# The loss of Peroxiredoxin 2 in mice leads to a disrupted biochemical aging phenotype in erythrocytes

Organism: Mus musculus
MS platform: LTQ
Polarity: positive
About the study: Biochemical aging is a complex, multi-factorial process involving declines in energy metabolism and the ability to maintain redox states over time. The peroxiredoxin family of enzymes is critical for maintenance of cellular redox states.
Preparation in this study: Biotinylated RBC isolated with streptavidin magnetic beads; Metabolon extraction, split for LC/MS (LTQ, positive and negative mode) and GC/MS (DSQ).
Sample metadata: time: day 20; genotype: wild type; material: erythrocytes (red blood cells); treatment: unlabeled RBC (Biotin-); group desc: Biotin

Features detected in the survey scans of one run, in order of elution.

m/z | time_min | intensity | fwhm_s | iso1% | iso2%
344.2 | 3.62 | 1.6e4 | 3 | - | -
333.1 | 3.63 | 1.1e4 | 2 | - | -
410.9 | 3.64 | 5.3e4 | 24 | - | -
412.6 | 3.64 | 1.4e4 | 8 | - | -
190.0 | 3.65 | 7.2e4 | 3 | - | -
378.1 | 3.65 | 3.5e4 | 2 | - | -
273.2 | 3.65 | 3.0e4 | 9 | - | -
305.2 | 3.65 | 1.5e4 | 5 | - | -
359.3 | 3.65 | 1.4e4 | 2 | - | -
375.2 | 3.65 | 1.3e4 | 2 | - | -
390.3 | 3.65 | 1.1e4 | 3 | - | -
360.2 | 3.65 | 1.1e4 | 3 | - | -
275.1 | 3.65 | 1.1e4 | 4 | - | -
805.5 | 3.65 | 1.0e4 | 5 | - | -
806.5 | 3.65 | 1.0e4 | 5 | - | -
124.1 | 3.65 | 7.7e4 | 40 | - | -
379.2 | 3.65 | 5.8e4 | 3 | 25 | 17
170.1 | 3.65 | 3.3e4 | 74 | - | -
810.9 | 3.65 | 2.8e4 | 5 | - | -
409.9 | 3.65 | 2.3e4 | 9 | - | -
377.3 | 3.65 | 1.4e4 | 3 | - | -
408.5 | 3.65 | 1.3e4 | 1 | - | -
463.9 | 3.66 | 4.8e4 | 2 | 30 | -
386.3 | 3.66 | 3.4e4 | 2 | 26 | -
811.5 | 3.66 | 1.9e4 | 5 | - | -
309.1 | 3.66 | 1.3e4 | 7 | - | -
370.5 | 3.66 | 1.1e4 | 4 | - | -
416.7 | 3.66 | 1.1e4 | 5 | - | -
145.1 | 3.67 | 3.1e4 | 9 | - | -
162.1 | 3.67 | 2.3e4 | 13 | - | -
139.1 | 3.67 | 2.0e4 | 71 | - | -
388.7 | 3.67 | 1.8e4 | 2 | - | -
478.1 | 3.67 | 1.4e4 | 6 | - | -
401.3 | 3.72 | 5.5e4 | 2 | - | -
176.1 | 3.72 | 3.3e4 | 34 | - | -
319.1 | 3.72 | 3.1e4 | 2 | 35 | -
412.1 | 3.72 | 2.5e4 | 3 | - | -
384.3 | 3.72 | 1.3e4 | 3 | - | -
403.4 | 3.72 | 1.0e4 | 3 | - | -
408.5 | 3.73 | 4.0e4 | 3 | - | -
329.6 | 3.73 | 2.6e4 | 5 | - | -
446.0 | 3.74 | 1.2e4 | 2 | - | -
103.2 | 3.74 | 4.1e4 | 78 | - | -
453.9 | 3.74 | 2.0e4 | 5 | - | -
326.3 | 3.74 | 1.1e4 | 10 | - | -
337.1 | 3.74 | 1.1e4 | 3 | - | -
439.3 | 3.74 | 1.0e4 | 4 | - | -
314.2 | 3.75 | 1.3e4 | 4 | - | -
121.2 | 3.76 | 2.3e4 | 10 | - | -
127.2 | 3.77 | 6.2e4 | 2 | - | -
164.1 | 3.77 | 5.9e4 | 75 | - | -
143.1 | 3.77 | 4.4e4 | 4 | - | -
131.2 | 3.77 | 4.1e4 | 3 | - | -
128.2 | 3.77 | 3.6e4 | 3 | - | -
160.2 | 3.77 | 3.1e4 | 7 | - | -
295.9 | 3.77 | 3.0e4 | 5 | - | -
116.2 | 3.77 | 2.8e4 | 4 | - | -
141.2 | 3.77 | 2.7e4 | 4 | - | -
126.2 | 3.77 | 2.7e4 | 2 | - | -
144.2 | 3.77 | 2.6e4 | 6 | - | -
140.2 | 3.77 | 2.5e4 | 2 | - | -
257.0 | 3.77 | 2.3e4 | 3 | - | -
125.2 | 3.77 | 1.5e4 | 13 | - | -
113.2 | 3.77 | 1.4e4 | 4 | - | -
258.1 | 3.77 | 1.3e4 | 15 | - | -
122.2 | 3.77 | 1.1e4 | 8 | - | -
453.2 | 3.77 | 1.1e4 | 4 | - | -
240.1 | 3.77 | 5.8e4 | 2 | - | -
423.2 | 3.77 | 3.4e4 | 2 | 30 | -
132.2 | 3.77 | 1.9e4 | 59 | - | -
105.1 | 3.77 | 1.8e4 | 7 | - | -
154.2 | 3.77 | 1.6e4 | 5 | - | -
156.2 | 3.77 | 1.6e4 | 3 | - | -
338.1 | 3.77 | 1.5e4 | 3 | - | -
293.0 | 3.77 | 1.4e4 | 3 | - | -
262.1 | 3.77 | 1.3e4 | 10 | - | -
252.1 | 3.77 | 1.2e4 | 10 | - | -
287.1 | 3.77 | 1.1e4 | 24 | - | -
468.0 | 3.77 | 1.0e4 | 5 | - | -
112.2 | 3.77 | 1.0e4 | 2 | - | -
321.1 | 3.78 | 5.8e4 | 3 | 35 | -
315.2 | 3.78 | 3.7e4 | 3 | - | -
300.0 | 3.78 | 2.9e4 | 3 | - | -
314.0 | 3.78 | 2.7e4 | 3 | - | -
298.1 | 3.78 | 2.6e4 | 5 | - | -
413.3 | 3.78 | 2.5e4 | 2 | - | -
295.2 | 3.78 | 2.1e4 | 5 | - | -
414.6 | 3.78 | 2.1e4 | 4 | - | -
299.0 | 3.79 | 6.0e4 | 2 | - | -
313.0 | 3.79 | 5.9e4 | 2 | - | -
430.1 | 3.79 | 4.1e4 | 2 | - | -
431.2 | 3.79 | 2.7e4 | 3 | - | -
289.9 | 3.79 | 2.7e4 | 2 | - | -
284.0 | 3.79 | 2.4e4 | 2 | - | -
408.3 | 3.79 | 2.3e4 | 2 | - | -
291.0 | 3.79 | 2.2e4 | 2 | - | -
311.3 | 3.79 | 2.0e4 | 4 | - | -
301.1 | 3.79 | 2.0e4 | 7 | - | -
294.0 | 3.79 | 1.8e4 | 2 | - | -
432.9 | 3.79 | 1.8e4 | 3 | - | -
429.0 | 3.79 | 1.7e4 | 3 | - | -
265.9 | 3.79 | 1.4e4 | 4 | - | -
292.0 | 3.79 | 1.4e4 | 5 | - | -
414.3 | 3.79 | 1.4e4 | 5 | - | -
398.2 | 3.79 | 1.3e4 | 2 | - | -
415.4 | 3.79 | 1.3e4 | 3 | - | -
400.2 | 3.79 | 1.2e4 | 4 | - | -
804.8 | 3.79 | 1.2e4 | 7 | - | -
434.0 | 3.79 | 1.1e4 | 2 | - | -
409.2 | 3.79 | 3.0e4 | 5 | - | -
407.4 | 3.79 | 2.2e4 | 7 | - | -
430.8 | 3.79 | 1.7e4 | 3 | - | -
282.0 | 3.79 | 1.7e4 | 4 | - | -
432.3 | 3.79 | 1.4e4 | 3 | - | -
277.2 | 3.79 | 1.2e4 | 4 | - | -
805.6 | 3.79 | 1.1e4 | 8 | - | -
101.2 | 3.80 | 7.0e4 | 2 | - | -
163.1 | 3.80 | 4.4e4 | 22 | - | -
412.9 | 3.80 | 2.0e4 | 7 | - | -
462.0 | 3.80 | 1.1e4 | 3 | - | -
346.2 | 3.81 | 1.8e4 | 2 | - | -
345.2 | 3.81 | 1.6e4 | 2 | - | -
367.2 | 3.81 | 1.1e4 | 5 | - | -
375.9 | 3.81 | 8.2e4 | 2 | - | -
361.2 | 3.81 | 4.1e4 | 2 | 39 | -
383.3 | 3.81 | 3.2e4 | 3 | - | -
360.2 | 3.81 | 3.0e4 | 2 | - | -
382.3 | 3.81 | 2.6e4 | 2 | - | -
319.0 | 3.81 | 2.4e4 | 3 | - | -
359.3 | 3.81 | 2.2e4 | 4 | - | -
384.3 | 3.81 | 1.7e4 | 3 | - | -
381.2 | 3.81 | 1.5e4 | 4 | - | -
390.1 | 3.81 | 1.1e4 | 3 | - | -
254.1 | 3.82 | 2.6e4 | 3 | - | -
259.1 | 3.82 | 1.5e4 | 2 | - | -
460.2 | 3.82 | 1.0e4 | 3 | - | -
445.2 | 3.83 | 4.0e4 | 2 | - | -
318.6 | 3.83 | 1.2e4 | 3 | - | -
811.0 | 3.84 | 3.3e4 | 12 | 51 | -
392.0 | 3.84 | 2.7e4 | 3 | - | -
398.2 | 3.84 | 1.2e4 | 4 | - | -
454.9 | 3.84 | 1.1e4 | 5 | - | -
293.3 | 3.84 | 1.0e4 | 2 | - | -
375.0 | 3.84 | 1.7e4 | 3 | - | -
453.2 | 3.84 | 1.1e4 | 6 | - | -
443.9 | 3.85 | 1.3e4 | 7 | - | -
519.8 | 3.86 | 1.1e4 | 2 | - | -
458.2 | 3.86 | 1.0e4 | 2 | - | -
467.4 | 3.88 | 3.4e4 | 2 | 16 | -
719.0 | 3.88 | 3.1e4 | 2 | 32 | -
233.2 | 3.88 | 2.8e4 | 46 | - | -
458.9 | 3.88 | 1.2e4 | 2 | - | -
270.1 | 3.88 | 1.1e4 | 20 | - | -
228.1 | 3.89 | 3.6e4 | 2 | - | -
474.3 | 3.89 | 3.4e4 | 2 | - | -
317.9 | 3.90 | 1.0e4 | 4 | - | -
333.0 | 3.92 | 1.1e4 | 7 | - | -
189.0 | 3.92 | 4.8e4 | 3 | - | -
370.3 | 3.92 | 1.4e4 | 3 | - | -
344.2 | 3.92 | 1.0e4 | 10 | - | -
489.4 | 3.93 | 2.9e4 | 1 | - | -
242.1 | 3.93 | 2.2e4 | 4 | - | -
428.1 | 3.93 | 1.3e4 | 2 | - | -
420.2 | 3.93 | 1.2e4 | 4 | - | -
480.9 | 3.93 | 1.2e4 | 3 | - | -
306.1 | 3.93 | 1.1e4 | 7 | - | -
264.0 | 3.93 | 1.1e4 | 5 | - | -
316.4 | 3.93 | 1.0e4 | 3 | - | -
496.5 | 3.94 | 3.1e4 | 3 | 24 | -
409.8 | 3.94 | 2.6e4 | 2 | - | -
369.3 | 3.94 | 1.6e4 | 4 | - | -
304.2 | 3.95 | 2.9e4 | 3 | - | -
327.2 | 3.95 | 2.1e4 | 4 | - | -
305.1 | 3.95 | 1.3e4 | 5 | - | -
343.6 | 3.95 | 1.2e4 | 4 | - | -
303.1 | 3.95 | 7.4e4 | 2 | - | -
321.0 | 3.95 | 6.7e4 | 2 | 34 | -
325.2 | 3.95 | 6.4e4 | 3 | - | -
326.3 | 3.95 | 4.4e4 | 2 | - | -
404.2 | 3.95 | 1.8e4 | 3 | - | -
603.0 | 3.95 | 1.7e4 | 2 | 24 | -
604.9 | 3.95 | 1.5e4 | 3 | 22 | -
405.2 | 3.95 | 1.4e4 | 2 | - | -
612.1 | 3.95 | 1.2e4 | 2 | - | -
805.4 | 3.95 | 1.2e4 | 5 | - | -
387.2 | 3.95 | 1.2e4 | 2 | - | -
624.9 | 3.95 | 1.2e4 | 3 | - | -
276.1 | 3.95 | 1.1e4 | 4 | - | -
413.8 | 3.95 | 1.1e4 | 3 | - | -
431.2 | 3.95 | 1.1e4 | 4 | - | -
250.0 | 3.95 | 1.1e4 | 4 | - | -
401.2 | 3.96 | 4.6e4 | 2 | 38 | 25
300.2 | 3.96 | 4.4e4 | 2 | - | -
410.2 | 3.96 | 3.5e4 | 11 | - | -
310.2 | 3.96 | 3.1e4 | 2 | - | -
409.1 | 3.96 | 2.2e4 | 8 | - | -
386.2 | 3.96 | 1.7e4 | 2 | - | -
625.9 | 3.96 | 1.5e4 | 2 | - | -
602.2 | 3.96 | 1.4e4 | 2 | - | -
388.2 | 3.96 | 1.2e4 | 7 | - | -
718.0 | 3.96 | 1.1e4 | 3 | - | -
371.3 | 3.96 | 1.0e4 | 3 | - | -
411.3 | 3.97 | 5.7e4 | 3 | - | -
222.0 | 3.97 | 4.1e4 | 3 | - | -
317.6 | 3.97 | 3.7e4 | 3 | - | -
278.4 | 3.97 | 3.3e4 | 20 | - | -
439.2 | 3.97 | 1.3e4 | 3 | - | -
806.8 | 3.97 | 1.1e4 | 6 | 36 | -
227.1 | 3.97 | 4.5e4 | 4 | - | -
511.3 | 3.97 | 2.3e4 | 2 | 29 | -
390.3 | 3.97 | 1.1e4 | 5 | - | -
416.5 | 3.97 | 1.0e4 | 5 | - | -
471.1 | 3.98 | 5.0e4 | 2 | 21 | 14
221.3 | 3.98 | 3.2e4 | 2 | - | -
518.2 | 3.98 | 1.8e4 | 2 | - | -
518.9 | 3.98 | 1.7e4 | 4 | - | -
238.2 | 3.98 | 1.3e4 | 4 | - | -
394.4 | 3.99 | 8.0e4 | 6 | - | -
412.7 | 3.99 | 1.4e4 | 2 | - | -
812.2 | 3.99 | 1.2e4 | 2 | - | -
377.2 | 3.99 | 1.1e4 | 5 | - | -
333.1 | 4.01 | 1.4e4 | 3 | - | -
284.4 | 4.01 | 1.0e4 | 4 | - | -
533.4 | 4.01 | 2.7e4 | 2 | 16 | -
250.2 | 4.01 | 1.4e4 | 9 | - | -
520.3 | 4.01 | 1.1e4 | 7 | - | -
811.1 | 4.02 | 3.4e4 | 15 | - | -
540.4 | 4.02 | 1.8e4 | 2 | - | -
541.1 | 4.02 | 1.4e4 | 3 | - | -
475.6 | 4.03 | 1.8e4 | 3 | - | -
411.7 | 4.03 | 7.5e4 | 20 | - | -
316.2 | 4.03 | 1.7e4 | 2 | - | -
413.1 | 4.03 | 1.4e4 | 6 | - | -
476.3 | 4.04 | 1.2e4 | 4 | - | -
409.3 | 4.05 | 2.6e4 | 3 | - | -
562.6 | 4.06 | 2.2e4 | 3 | 18 | -
812.0 | 4.06 | 2.1e4 | 15 | 38 | -
562.1 | 4.07 | 1.1e4 | 3 | 34 | -
474.6 | 4.08 | 1.6e4 | 3 | - | -
100.2 | 4.08 | 3.2e4 | 83 | - | -
268.1 | 4.08 | 2.4e4 | 2 | - | -
412.6 | 4.08 | 1.8e4 | 6 | - | -
398.2 | 4.08 | 1.1e4 | 5 | - | -
478.3 | 4.09 | 4.4e4 | 2 | 43 | -
577.4 | 4.09 | 2.4e4 | 2 | - | -
259.2 | 4.09 | 1.5e4 | 22 | - | -
499.0 | 4.10 | 1.1e4 | 2 | 43 | -
580.0 | 4.10 | 1.1e4 | 3 | - | -
329.3 | 4.10 | 2.2e4 | 7 | - | -
584.3 | 4.10 | 1.5e4 | 2 | 43 | -
413.4 | 4.10 | 1.5e4 | 9 | - | -
155.1 | 4.11 | 3.6e4 | 84 | - | -
439.1 | 4.11 | 1.1e4 | 2 | - | -
332.2 | 4.12 | 1.6e4 | 3 | - | -
333.2 | 4.12 | 1.2e4 | 3 | - | -
599.4 | 4.12 | 1.6e4 | 2 | - | -
356.1 | 4.13 | 4.2e4 | 2 | 32 | 16
346.2 | 4.13 | 1.1e4 | 4 | - | -
370.3 | 4.14 | 1.0e4 | 5 | - | -
270.1 | 4.15 | 2.7e4 | 2 | - | -
287.0 | 4.15 | 2.2e4 | 2 | - | -
805.4 | 4.15 | 1.4e4 | 5 | - | -
501.9 | 4.15 | 1.2e4 | 2 | - | -
328.2 | 4.15 | 1.2e4 | 9 | - | -
415.2 | 4.15 | 1.0e4 | 3 | - | -
276.1 | 4.15 | 1.2e4 | 12 | - | -
373.1 | 4.16 | 1.3e4 | 2 | - | -
362.2 | 4.16 | 1.1e4 | 3 | - | -
326.2 | 4.17 | 1.6e4 | 11 | - | -
363.1 | 4.17 | 1.5e4 | 3 | - | -
342.1 | 4.17 | 2.3e4 | 2 | - | -
412.9 | 4.17 | 1.7e4 | 5 | - | -
342.9 | 4.17 | 1.0e4 | 5 | - | -
253.3 | 4.18 | 3.0e4 | 3 | - | -
408.8 | 4.18 | 2.1e4 | 5 | - | -
277.1 | 4.18 | 1.3e4 | 14 | - | -
366.5 | 4.18 | 1.1e4 | 2 | - | -
449.9 | 4.18 | 1.0e4 | 2 | - | -
218.1 | 4.19 | 4.9e4 | 4 | - | -
255.0 | 4.19 | 3.8e4 | 2 | - | -
406.3 | 4.19 | 2.2e4 | 2 | - | -
605.3 | 4.19 | 2.1e4 | 3 | - | -
405.7 | 4.19 | 2.0e4 | 3 | - | -
435.0 | 4.19 | 1.6e4 | 3 | - | -
427.1 | 4.19 | 1.2e4 | 3 | - | -
604.3 | 4.19 | 1.1e4 | 4 | - | -
310.0 | 4.19 | 1.0e4 | 3 | - | -
194.3 | 4.19 | 7.9e4 | 3 | - | -
405.1 | 4.19 | 2.1e4 | 3 | - | -
810.3 | 4.19 | 1.5e4 | 2 | - | -
643.4 | 4.19 | 1.3e4 | 2 | - | -
253.2 | 4.20 | 1.9e4 | 4 | - | -
336.8 | 4.20 | 1.3e4 | 12 | - | -
389.2 | 4.20 | 1.2e4 | 3 | - | -
390.3 | 4.21 | 2.7e4 | 4 | - | -
315.1 | 4.21 | 2.5e4 | 2 | - | -
242.1 | 4.21 | 2.3e4 | 2 | - | -
312.4 | 4.21 | 1.1e4 | 4 | - | -
411.9 | 4.21 | 4.0e4 | 5 | - | -
303.1 | 4.21 | 1.5e4 | 9 | - | -
393.3 | 4.21 | 1.4e4 | 9 | - | -
410.3 | 4.22 | 3.0e4 | 2 | - | -
249.2 | 4.22 | 1.7e4 | 5 | - | -
946.4 | 4.23 | 1.5e4 | 2 | 32 | -
308.8 | 4.23 | 1.3e4 | 2 | - | -
339.2 | 4.23 | 1.2e4 | 4 | - | -
375.9 | 4.23 | 1.1e4 | 1 | - | -
671.2 | 4.23 | 4.8e4 | 2 | 68 | 12
593.1 | 4.23 | 2.7e4 | 2 | - | -
295.3 | 4.23 | 2.5e4 | 9 | - | -
642.1 | 4.23 | 2.2e4 | 2 | 40 | -
438.4 | 4.23 | 1.0e4 | 2 | - | -
671.7 | 4.24 | 6.8e4 | 2 | 48 | -
670.6 | 4.24 | 5.3e4 | 2 | - | -
296.3 | 4.24 | 1.7e4 | 3 | - | -
445.5 | 4.24 | 1.3e4 | 2 | - | -
464.2 | 4.24 | 1.2e4 | 1 | - | -
434.4 | 4.24 | 1.1e4 | 4 | - | -
709.3 | 4.24 | 1.1e4 | 4 | - | -
450.2 | 4.25 | 7.6e4 | 2 | 21 | 7
455.2 | 4.25 | 6.7e4 | 2 | 32 | -
148.3 | 4.25 | 3.5e4 | 74 | - | -
469.1 | 4.25 | 1.7e4 | 4 | - | -
687.4 | 4.25 | 1.5e4 | 3 | - | -
669.3 | 4.25 | 1.2e4 | 4 | - | -
399.3 | 4.25 | 2.1e4 | 10 | - | -
337.1 | 4.26 | 1.4e4 | 7 | - | -
310.1 | 4.26 | 1.0e4 | 3 | - | -
806.2 | 4.26 | 1.0e4 | 2 | - | -
355.1 | 4.27 | 4.6e4 | 2 | 23 | 15
810.7 | 4.27 | 2.9e4 | 3 | - | -
479.1 | 4.27 | 1.2e4 | 2 | - | -
688.3 | 4.27 | 1.4e4 | 2 | - | -
104.2 | 4.28 | 4.9e4 | 2 | - | -
157.1 | 4.28 | 4.5e4 | 70 | - | -
319.2 | 4.28 | 1.4e4 | 2 | - | -
305.2 | 4.28 | 1.4e4 | 4 | - | -
431.3 | 4.28 | 1.2e4 | 2 | - | -
425.0 | 4.28 | 1.2e4 | 1 | - | -
389.5 | 4.28 | 1.2e4 | 4 | - | -
361.3 | 4.28 | 1.1e4 | 5 | - | -
225.1 | 4.29 | 2.5e4 | 5 | - | -
390.2 | 4.29 | 1.9e4 | 4 | - | -
264.2 | 4.29 | 1.9e4 | 4 | - | -
373.3 | 4.29 | 1.6e4 | 3 | - | -
372.2 | 4.29 | 2.5e4 | 2 | - | -
413.4 | 4.29 | 1.8e4 | 5 | - | -
344.1 | 4.29 | 1.3e4 | 3 | - | -
408.2 | 4.30 | 1.6e4 | 6 | - | -
498.4 | 4.30 | 1.3e4 | 3 | - | -
330.0 | 4.31 | 3.0e4 | 9 | - | -
302.3 | 4.32 | 5.7e4 | 2 | 29 | -
331.1 | 4.32 | 2.1e4 | 5 | - | -
393.1 | 4.32 | 1.5e4 | 4 | - | -
332.1 | 4.32 | 1.3e4 | 6 | - | -
375.2 | 4.32 | 1.0e4 | 9 | - | -
503.3 | 4.32 | 1.2e4 | 3 | - | -
453.3 | 4.33 | 1.3e4 | 9 | - | -
312.1 | 4.33 | 1.2e4 | 12 | - | -
523.1 | 4.34 | 1.4e4 | 3 | - | -
413.0 | 4.34 | 2.5e4 | 10 | - | -
117.2 | 4.34 | 2.4e4 | 15 | - | -
805.6 | 4.34 | 1.2e4 | 7 | - | -
338.0 | 4.35 | 1.8e4 | 3 | - | -
527.7 | 4.35 | 1.3e4 | 1 | - | -
806.6 | 4.35 | 1.1e4 | 3 | - | -
411.3 | 4.36 | 7.7e4 | 6 | - | -
314.3 | 4.36 | 3.5e4 | 3 | - | -
537.8 | 4.36 | 1.6e4 | 3 | - | -
362.0 | 4.36 | 1.6e4 | 2 | - | -
812.6 | 4.36 | 1.0e4 | 3 | - | -
448.1 | 4.37 | 3.4e4 | 3 | - | -
530.1 | 4.37 | 1.4e4 | 3 | 34 | -
344.1 | 4.37 | 1.2e4 | 2 | - | -
552.3 | 4.38 | 1.6e4 | 2 | - | -
412.6 | 4.39 | 1.8e4 | 2 | - | -
425.5 | 4.39 | 1.6e4 | 7 | - | -
326.3 | 4.39 | 1.7e4 | 7 | - | -
248.1 | 4.39 | 1.6e4 | 12 | - | -
340.4 | 4.39 | 1.1e4 | 5 | - | -
118.2 | 4.40 | 2.4e4 | 21 | - | -
562.3 | 4.40 | 1.1e4 | 2 | 45 | -
571.8 | 4.40 | 1.1e4 | 2 | - | -
382.2 | 4.42 | 4.4e4 | 3 | - | -
581.8 | 4.42 | 2.4e4 | 3 | 13 | -
618.3 | 4.42 | 1.1e4 | 3 | 55 | -
345.3 | 4.42 | 1.1e4 | 3 | - | -
387.3 | 4.43 | 3.8e4 | 2 | 32 | -
338.1 | 4.43 | 3.7e4 | 3 | - | -
281.1 | 4.43 | 2.8e4 | 3 | - | -
433.3 | 4.43 | 1.2e4 | 4 | - | -
337.0 | 4.43 | 1.2e4 | 5 | - | -
400.3 | 4.43 | 1.1e4 | 2 | - | -
346.2 | 4.43 | 2.0e4 | 3 | - | -
596.5 | 4.43 | 1.8e4 | 2 | - | -
312.3 | 4.43 | 1.5e4 | 5 | - | -
597.2 | 4.43 | 1.0e4 | 3 | - | -
439.3 | 4.43 | 1.0e4 | 11 | - | -
146.2 | 4.44 | 1.6e4 | 42 | - | -
328.2 | 4.44 | 1.3e4 | 7 | - | -
